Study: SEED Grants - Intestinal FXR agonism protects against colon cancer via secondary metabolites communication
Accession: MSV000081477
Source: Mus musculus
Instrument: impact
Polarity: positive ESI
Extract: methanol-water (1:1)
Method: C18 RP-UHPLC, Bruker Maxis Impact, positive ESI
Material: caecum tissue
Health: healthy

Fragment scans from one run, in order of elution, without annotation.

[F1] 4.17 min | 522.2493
522.2490 ... 100 / 520.4442 ... 3 / 502.4359 ... 2 / 476.3350 ... 2 / 266.1145 ... 7 /
235.1305 ... 6 / 234.1259 ... 40 / 233.1191 ... 20 / 232.1130 ... 3

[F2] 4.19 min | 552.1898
264.0627 ... 9 / 263.0587 ... 63 / 262.0530 ... 4 / 184.1055 ... 12 / 183.1026 ... 100 /
182.0957 ... 6

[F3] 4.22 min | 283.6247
214.1152 ... 5 / 212.1405 ... 14 / 211.1328 ... 15 / 198.1229 ... 19 / 197.1170 ... 100 /
196.1109 ... 14 / 183.0987 ... 5 / 106.0716 ... 5

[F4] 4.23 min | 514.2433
212.1369 ... 13 / 211.1333 ... 100 / 210.1263 ... 11 / 197.1194 ... 8

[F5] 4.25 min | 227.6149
199.0748 ... 26 / 184.1082 ... 31 / 183.1019 ... 100 / 182.0955 ... 11 / 181.0887 ... 7 /
172.0459 ... 6 / 169.0881 ... 7 / 167.0802 ... 12 / 166.0752 ... 22 / 165.0704 ... 14 /
155.0827 ... 6 / 146.0606 ... 5 / 144.0455 ... 21 / 118.0641 ... 5 / 116.0525 ... 9 /
105.0533 ... 6 / 92.0579 ... 6 / 91.0473 ... 6

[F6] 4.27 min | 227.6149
200.0709 ... 5 / 199.0779 ... 8 / 184.1088 ... 15 / 183.1019 ... 100 / 182.0956 ... 16 /
181.0875 ... 11 / 178.9084 ... 4 / 172.0406 ... 11 / 168.0827 ... 5 / 167.0741 ... 5 /
166.0762 ... 19 / 146.0627 ... 6 / 144.0464 ... 10 / 116.0519 ... 12 / 115.0905 ... 4 /
106.0662 ... 6 / 101.0385 ... 4 / 91.0570 ... 6

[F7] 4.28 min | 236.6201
199.0735 ... 9 / 184.1078 ... 21 / 183.1021 ... 100 / 182.0951 ... 15 / 181.0866 ... 7 /
172.0395 ... 6 / 167.0796 ... 7 / 166.0754 ... 17 / 144.0434 ... 6 / 116.0532 ... 4 /
92.0549 ... 8

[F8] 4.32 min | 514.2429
212.1368 ... 11 / 211.1335 ... 100 / 210.1262 ... 10 / 197.1181 ... 16

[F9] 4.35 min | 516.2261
227.1279 ... 5 / 212.1367 ... 18 / 212.1005 ... 17 / 211.1333 ... 98 / 211.0971 ... 100 /
210.1254 ... 6 / 210.0906 ... 7 / 197.1166 ... 17 / 183.1018 ... 8

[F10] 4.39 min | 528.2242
512.3449 ... 17 / 494.3438 ... 7 / 463.2348 ... 8 / 446.3366 ... 6 / 337.2513 ... 6 /
285.1567 ... 5 / 261.1315 ... 7 / 251.0880 ... 5 / 231.0804 ... 6 / 226.1154 ... 32 /
225.1133 ... 100 / 224.1091 ... 5 / 205.1225 ... 6 / 184.0848 ... 8 / 183.1031 ... 36 /
182.0941 ... 6 / 156.0775 ... 13 / 144.0660 ... 5

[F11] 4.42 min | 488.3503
407.3800 ... 7 / 406.3779 ... 10 / 389.3509 ... 5 / 318.2786 ... 7 / 198.1215 ... 20 /
197.1178 ... 100 / 196.1104 ... 6 / 183.1027 ... 9

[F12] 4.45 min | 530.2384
227.1200 ... 4 / 226.1147 ... 28 / 225.1126 ... 100 / 224.1073 ... 11 / 211.1322 ... 5 /
198.1248 ... 4 / 197.1185 ... 21 / 184.0870 ... 6 / 183.1012 ... 44 / 182.0943 ... 4 /
156.0776 ... 6

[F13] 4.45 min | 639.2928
639.2903 ... 57 / 622.2777 ... 4 / 621.2834 ... 10 / 495.2146 ... 5 / 352.1683 ... 5 /
351.2166 ... 4 / 351.1641 ... 12 / 350.1616 ... 100 / 349.1575 ... 4 / 336.2368 ... 4 /
333.1425 ... 6 / 332.1481 ... 15 / 211.1413 ... 6 / 197.1175 ... 8 / 183.1003 ... 12 /
130.0845 ... 4 / 129.1020 ... 6

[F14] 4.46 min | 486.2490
198.1211 ... 13 / 197.1178 ... 100 / 196.1117 ... 10

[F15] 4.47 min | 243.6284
209.1094 ... 5 / 198.1214 ... 5 / 197.1178 ... 37 / 196.1088 ... 7 / 184.1054 ... 21 /
183.1025 ... 100 / 182.0955 ... 38 / 181.0879 ... 7 / 169.0881 ... 5 / 166.0746 ... 4 /
163.0631 ... 4 / 154.0754 ... 6

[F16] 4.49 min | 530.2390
226.1154 ... 16 / 225.1125 ... 100 / 224.1058 ... 11 / 184.0872 ... 9 / 183.1021 ... 30

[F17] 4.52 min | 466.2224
265.1010 ... 5 / 241.1634 ... 4 / 211.1465 ... 7 / 198.1214 ... 11 / 197.1183 ... 100 /
184.1051 ... 5 / 183.1015 ... 35 / 182.0943 ... 6 / 139.0509 ... 4 / 137.0454 ... 5 /
121.0978 ... 4 / 120.0785 ... 4

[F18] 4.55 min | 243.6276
200.1055 ... 11 / 198.1210 ... 18 / 197.1171 ... 100 / 196.1116 ... 12 / 184.1051 ... 16 /
183.1017 ... 89 / 182.0944 ... 18 / 181.0875 ... 6 / 172.0394 ... 24 / 144.0443 ... 12 /
116.0497 ... 6 / 99.0622 ... 7

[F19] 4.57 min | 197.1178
197.1167 ... 100 / 195.1011 ... 9 / 195.0668 ... 6 / 183.1010 ... 9 / 182.0925 ... 55 /
181.0907 ... 16 / 169.0917 ... 4 / 168.0695 ... 5 / 167.0875 ... 7 / 167.0212 ... 5 /
166.0789 ... 10 / 155.0827 ... 43 / 154.0787 ... 8 / 153.0677 ... 9 / 152.0622 ... 8 /
141.0275 ... 5 / 129.0712 ... 7 / 127.0639 ... 6

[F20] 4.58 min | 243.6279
200.1059 ... 10 / 198.1213 ... 19 / 197.1186 ... 99 / 196.1116 ... 12 / 184.1067 ... 17 /
183.1015 ... 100 / 182.0948 ... 32 / 181.0876 ... 9 / 173.0434 ... 6 / 172.0381 ... 27 /
164.0706 ... 6 / 146.0623 ... 10 / 144.0449 ... 6 / 116.0487 ... 11 / 99.0624 ... 8 /
91.0506 ... 7

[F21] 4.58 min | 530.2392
273.1300 ... 4 / 272.1257 ... 8 / 241.1106 ... 11 / 226.1176 ... 22 / 225.1124 ... 100 /
224.1040 ... 9 / 199.0974 ... 10 / 197.1159 ... 8 / 184.0859 ... 6 / 183.1015 ... 36 /
172.0407 ... 4

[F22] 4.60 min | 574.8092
497.2127 ... 19 / 447.2383 ... 17 / 401.1608 ... 26 / 400.1591 ... 100 / 382.1492 ... 27 /
378.1353 ... 23 / 358.2106 ... 28 / 338.1656 ... 13 / 253.0940 ... 14 / 245.1884 ... 18 /
245.1262 ... 53 / 217.1337 ... 53 / 197.1164 ... 19 / 183.1023 ... 34 / 156.0759 ... 15 /
120.0786 ... 30 / 110.0712 ... 25 / 86.0986 ... 27

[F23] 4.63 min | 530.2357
528.3398 ... 5 / 273.1298 ... 13 / 272.1256 ... 60 / 242.1117 ... 14 / 241.1057 ... 100 /
240.1000 ... 10 / 225.1119 ... 15 / 199.0955 ... 21 / 190.0483 ... 17 / 184.0850 ... 4 /
183.1018 ... 5 / 156.0772 ... 5 / 146.0608 ... 10

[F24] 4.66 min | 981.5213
981.5106 ... 50 / 910.9781 ... 18 / 910.7249 ... 18 / 901.4832 ... 18 / 770.4613 ... 22 /
500.2238 ... 22 / 482.2654 ... 17 / 358.2102 ... 27 / 284.1953 ... 24 / 244.1621 ... 34 /
212.0973 ... 19 / 211.0959 ... 96 / 183.1044 ... 32 / 171.1117 ... 100 / 169.0950 ... 28 /
143.1164 ... 65 / 110.0714 ... 40 / 86.0955 ... 19

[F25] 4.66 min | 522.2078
522.2062 ... 41 / 520.3786 ... 71 / 520.3094 ... 11 / 519.3759 ... 100 / 503.3698 ... 23 /
502.3699 ... 72 / 501.3668 ... 77 / 337.2493 ... 38 / 319.2409 ... 13 / 236.1373 ... 17 /
235.1319 ... 58 / 213.1599 ... 13 / 211.0999 ... 16 / 148.1162 ... 10 / 147.1128 ... 38 /
145.0988 ... 11 / 130.0848 ... 36 / 129.1014 ... 12

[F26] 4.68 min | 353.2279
353.2272 ... 100 / 253.1970 ... 9 / 245.1512 ... 10 / 237.1618 ... 10 / 229.1962 ... 8 /
227.1755 ... 9 / 225.1653 ... 9 / 171.1170 ... 8 / 157.0991 ... 8 / 149.1331 ... 8 /
147.1154 ... 12 / 145.1008 ... 8 / 135.1169 ... 20 / 134.1037 ... 8 / 131.0851 ... 13 /
119.0862 ... 16 / 117.0694 ... 10 / 105.0706 ... 10

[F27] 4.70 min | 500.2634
500.2630 ... 23 / 212.1363 ... 16 / 211.1329 ... 100 / 210.1266 ... 8 / 198.1207 ... 5 /
197.1173 ... 37

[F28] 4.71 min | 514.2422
226.1153 ... 15 / 225.1121 ... 100 / 224.1057 ... 7 / 184.0865 ... 8 / 183.1017 ... 28

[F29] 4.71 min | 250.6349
212.1415 ... 5 / 211.1325 ... 11 / 198.1192 ... 17 / 197.1177 ... 100 / 196.1115 ... 16 /
146.0601 ... 4

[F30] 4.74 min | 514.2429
226.1157 ... 14 / 225.1121 ... 100 / 224.1066 ... 9 / 184.0857 ... 7 / 183.1018 ... 29

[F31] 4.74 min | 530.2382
241.1071 ... 6 / 226.1152 ... 15 / 225.1120 ... 100 / 224.1050 ... 9 / 184.0857 ... 8 /
183.1018 ... 27

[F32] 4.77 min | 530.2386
272.1300 ... 8 / 270.1091 ... 7 / 241.1061 ... 17 / 226.1153 ... 20 / 225.1128 ... 100 /
224.1065 ... 10 / 197.1181 ... 10 / 184.0867 ... 7 / 183.1013 ... 43 / 182.0949 ... 9

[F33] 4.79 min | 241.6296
214.1198 ... 8 / 212.1466 ... 7 / 211.1341 ... 28 / 202.0894 ... 7 / 199.1228 ... 7 /
198.1196 ... 14 / 197.1171 ... 100 / 196.1104 ... 13 / 195.0997 ... 10 / 185.1052 ... 9 /
183.1024 ... 10 / 182.0968 ... 11 / 162.0652 ... 7 / 156.0794 ... 6 / 155.0840 ... 7 /
116.0510 ... 6 / 115.0542 ... 7 / 98.0548 ... 33

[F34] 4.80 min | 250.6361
212.1384 ... 6 / 211.1334 ... 27 / 198.1206 ... 14 / 197.1175 ... 100 / 196.1107 ... 12 /
182.0936 ... 4 / 172.0392 ... 7 / 166.0755 ... 4 / 106.0703 ... 15 / 98.0559 ... 22

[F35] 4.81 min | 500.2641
500.2630 ... 7 / 212.1366 ... 16 / 211.1332 ... 100 / 210.1269 ... 9 / 197.1176 ... 18 /
196.1114 ... 5

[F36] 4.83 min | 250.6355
214.1229 ... 7 / 211.1319 ... 19 / 198.1216 ... 22 / 197.1178 ... 100 / 196.1127 ... 20 /
183.1059 ... 4 / 182.0946 ... 4 / 172.0384 ... 5 / 167.0863 ... 5 / 106.0715 ... 11 /
99.0597 ... 4 / 98.0558 ... 24

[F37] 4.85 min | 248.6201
214.1213 ... 4 / 212.1394 ... 9 / 211.1326 ... 21 / 198.1217 ... 9 / 197.1169 ... 100 /
196.1120 ... 15 / 183.1022 ... 6 / 175.0644 ... 4 / 155.0841 ... 8 / 146.0619 ... 7 /
119.0670 ... 4 / 98.0547 ... 9

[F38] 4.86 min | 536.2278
536.2242 ... 100 / 481.2382 ... 5 / 445.2199 ... 5 / 335.2345 ... 4 / 263.0500 ... 8 /
229.0924 ... 6 / 227.1235 ... 5 / 226.1133 ... 8 / 225.1142 ... 9 / 214.0662 ... 4 /
197.1187 ... 17 / 196.1159 ... 4 / 183.1041 ... 19 / 182.0871 ... 4 / 180.1035 ... 6 /
144.0979 ... 4 / 124.0739 ... 4 / 107.0564 ... 4

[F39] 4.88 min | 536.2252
536.2291 ... 29 / 534.3202 ... 100 / 533.3561 ... 6 / 517.3228 ... 6 / 516.3080 ... 6 /
481.2473 ... 15 / 463.2314 ... 7 / 445.2234 ... 11 / 400.6501 ... 5 / 263.0589 ... 28 /
225.1104 ... 7 / 210.1404 ... 5 / 209.1520 ... 5 / 197.1169 ... 19 / 183.1006 ... 20 /
182.0955 ... 7 / 132.1004 ... 5 / 132.0785 ... 6

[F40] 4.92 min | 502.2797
502.2801 ... 21 / 212.1372 ... 5 / 212.0998 ... 15 / 211.1331 ... 39 / 211.0973 ... 100 /
210.0900 ... 5 / 198.1218 ... 7 / 197.1179 ... 45 / 196.1107 ... 8 / 184.0882 ... 5 /
183.1024 ... 8

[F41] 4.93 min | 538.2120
265.0581 ... 5 / 264.0620 ... 17 / 263.0593 ... 100 / 262.0519 ... 10 / 183.1011 ... 5

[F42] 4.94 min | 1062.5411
1062.5406 ... 100 / 1060.5309 ... 90 / 865.4437 ... 10 / 813.3763 ... 10 / 812.3745 ... 20 /
770.3715 ... 12 / 565.1414 ... 9 / 564.1498 ... 24 / 522.2171 ... 8 / 373.1687 ... 12 /
263.0619 ... 15 / 240.1314 ... 8 / 226.1167 ... 11 / 211.0929 ... 11 / 183.1034 ... 13 /
136.0747 ... 12 / 129.1010 ... 13 / 110.0704 ... 10

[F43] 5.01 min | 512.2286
226.1155 ... 12 / 225.1125 ... 100 / 224.1057 ... 10 / 184.0861 ... 9 / 183.1024 ... 31

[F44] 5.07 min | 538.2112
398.1964 ... 4 / 264.0628 ... 8 / 263.0587 ... 62 / 262.0538 ... 5 / 251.1277 ... 9 /
236.1399 ... 4 / 235.1322 ... 9 / 184.1055 ... 8 / 183.1023 ... 100 / 182.0956 ... 15 /
179.0913 ... 5

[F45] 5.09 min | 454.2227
184.1054 ... 12 / 183.1022 ... 100 / 182.0961 ... 13

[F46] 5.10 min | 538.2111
264.0616 ... 5 / 263.0586 ... 29 / 184.1050 ... 16 / 183.1022 ... 100 / 182.0947 ... 4

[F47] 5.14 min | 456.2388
184.1058 ... 14 / 183.1021 ... 100 / 182.0957 ... 10

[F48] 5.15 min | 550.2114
278.0768 ... 14 / 277.0739 ... 100 / 276.0670 ... 6 / 213.1131 ... 4 / 197.1141 ... 8 /
196.1095 ... 47 / 195.1025 ... 33

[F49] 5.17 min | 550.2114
278.0758 ... 12 / 277.1180 ... 7 / 277.0739 ... 100 / 276.0661 ... 10 / 213.1159 ... 5 /
211.1332 ... 4 / 197.1156 ... 7 / 196.1094 ... 56 / 195.1032 ... 44

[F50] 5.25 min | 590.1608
590.1607 ... 100 / 588.1660 ... 6 / 533.1576 ... 3 / 532.1492 ... 17 / 531.1473 ... 50 /
529.1542 ... 3 / 472.1346 ... 4

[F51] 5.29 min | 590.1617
590.1614 ... 100 / 588.1654 ... 4 / 533.1508 ... 5 / 532.1504 ... 15 / 531.1472 ... 49 /
530.1556 ... 2 / 529.1508 ... 3 / 472.1327 ... 4 / 207.1021 ... 2 / 183.1026 ... 5

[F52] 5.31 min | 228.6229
199.0729 ... 17 / 184.1066 ... 17 / 183.1022 ... 100 / 182.0947 ... 12 / 181.0865 ... 9 /
174.0554 ... 9 / 169.0858 ... 4 / 167.0783 ... 12 / 166.0754 ... 35 / 165.0712 ... 6 /
147.0437 ... 4

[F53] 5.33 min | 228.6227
199.0727 ... 23 / 184.1059 ... 12 / 183.1029 ... 100 / 182.0959 ... 6 / 181.0863 ... 7 /
180.0815 ... 6 / 174.0525 ... 14 / 168.0728 ... 5 / 167.0792 ... 7 / 166.0744 ... 31 /
163.0643 ... 11 / 146.0599 ... 4 / 144.0778 ... 5 / 129.0329 ... 11 / 104.0545 ... 6

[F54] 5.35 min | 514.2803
514.2804 ... 65 / 500.2577 ... 5 / 499.2552 ... 9 / 228.1334 ... 16 / 227.1281 ... 100 /
226.1206 ... 6 / 225.1105 ... 4 / 214.1155 ... 10 / 213.1126 ... 82 / 212.1058 ... 13 /
183.1010 ... 4

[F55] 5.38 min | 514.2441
226.1156 ... 14 / 225.1126 ... 100 / 224.1061 ... 6 / 184.0866 ... 7 / 183.1021 ... 25

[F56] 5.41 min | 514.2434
226.1154 ... 16 / 225.1129 ... 100 / 224.1049 ... 6 / 197.1167 ... 6 / 184.0870 ... 6 /
183.1028 ... 29

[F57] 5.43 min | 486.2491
274.1435 ... 12 / 238.1191 ... 4 / 214.1161 ... 15 / 213.1125 ... 100 / 212.1075 ... 8 /
198.0886 ... 12 / 197.1178 ... 21 / 185.1161 ... 7 / 183.1009 ... 10 / 164.0686 ... 10 /
146.0603 ... 10

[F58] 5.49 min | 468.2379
198.1209 ... 17 / 197.1174 ... 100 / 196.1114 ... 7 / 183.1007 ... 11

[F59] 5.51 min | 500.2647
500.2645 ... 54 / 402.1899 ... 7 / 387.1692 ... 8 / 375.2032 ... 4 / 374.1972 ... 24 /
213.1450 ... 6 / 212.1388 ... 22 / 211.1335 ... 100 / 210.1285 ... 8 / 198.1218 ... 13 /
197.1182 ... 65 / 196.1114 ... 5 / 177.0762 ... 5

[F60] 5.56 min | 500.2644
500.2646 ... 48 / 498.2319 ... 11 / 497.2250 ... 13 / 374.1931 ... 17 / 260.2046 ... 10 /
227.0922 ... 100 / 226.1079 ... 10 / 226.0880 ... 10 / 225.0983 ... 26 / 224.0918 ... 63 /
213.0770 ... 18 / 212.1389 ... 16 / 211.1345 ... 63 / 210.1251 ... 11 / 200.1036 ... 15 /
199.0981 ... 40 / 197.1194 ... 51 / 183.0992 ... 21
